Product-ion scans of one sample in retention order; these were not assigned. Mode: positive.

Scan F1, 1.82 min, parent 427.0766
427.0775 [42] / 399.0813 [48]
381.0698 [31] / 321.0493 [51]
307.0312 [23] / 297.0487 [20]
279.0387 [100] / 261.0275 [48]
237.0278 [18] / 219.0179 [14]

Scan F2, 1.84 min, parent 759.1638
441.0914 [77] / 435.0589 [14]
417.0472 [100] / 399.0799 [27]
381.0693 [22] / 351.0600 [12]
321.0495 [51] / 291.0392 [15]
279.0385 [24] / 261.0283 [52]

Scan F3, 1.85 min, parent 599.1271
435.0588 [15] / 417.0472 [100]
399.0809 [9] / 351.0604 [14]
321.0491 [35] / 291.0393 [9]
281.0549 [23] / 279.0390 [19]
261.0281 [57] / 254.9939 [8]

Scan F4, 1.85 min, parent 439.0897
439.0910 [2] / 403.1123 [100]
281.0547 [5] / 275.0203 [19]
257.0535 [5] / 257.0104 [12]
239.0439 [34] / 221.0334 [8]

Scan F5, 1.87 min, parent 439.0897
403.1122 [100] / 281.0553 [12]
275.0213 [19] / 257.0542 [4]
257.0101 [11] / 239.0437 [36]
221.0342 [6]

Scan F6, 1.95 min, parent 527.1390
527.1407 [100] / 515.8341 [4]
365.0840 [54] / 347.1348 [7]
347.0948 [100] / 215.0886 [4]
203.0515 [5] / 185.0432 [7]
108.9171 [4] / 59.9995 [3]

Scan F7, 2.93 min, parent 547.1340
501.1277 [100] / 499.4433 [4]
357.0867 [35] / 339.0749 [50]
279.0580 [4] / 197.9075 [4]
166.0543 [4] / 125.0837 [4]

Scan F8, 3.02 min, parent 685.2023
565.4114 [7] / 560.3356 [9]
528.6930 [7] / 385.0808 [67]
357.0851 [69] / 339.0745 [100]
337.3337 [13] / 337.2977 [11]
185.1342 [8] / 162.1115 [6]

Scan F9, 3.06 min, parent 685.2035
466.0566 [4] / 385.0805 [70]
357.0854 [90] / 357.0437 [7]
339.0752 [100] / 339.0360 [9]
337.2957 [9] / 314.8768 [4]
55.9461 [3]

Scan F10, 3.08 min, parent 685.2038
546.8184 [4] / 385.0807 [67]
385.0322 [5] / 357.0858 [74]
339.0747 [100] / 337.3382 [4]
337.2979 [7] / 332.1487 [3]
143.1441 [4] / 50.9951 [2]

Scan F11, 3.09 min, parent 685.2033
646.2252 [4] / 385.0808 [68]
357.0855 [74] / 357.0434 [6]
350.7424 [4] / 339.1162 [6]
339.0750 [100] / 337.3363 [6]
337.2977 [7] / 294.8217 [3]

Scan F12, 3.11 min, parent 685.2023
385.0809 [64] / 357.0851 [87]
339.0756 [100] / 117.9671 [5]

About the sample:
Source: Osmanthus fragrans
Instrument: Orbitrap Fusion
Setting: botanical garden, adult live plants
Material: leaf
Title: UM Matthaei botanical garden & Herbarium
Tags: Plant peptides
Accession: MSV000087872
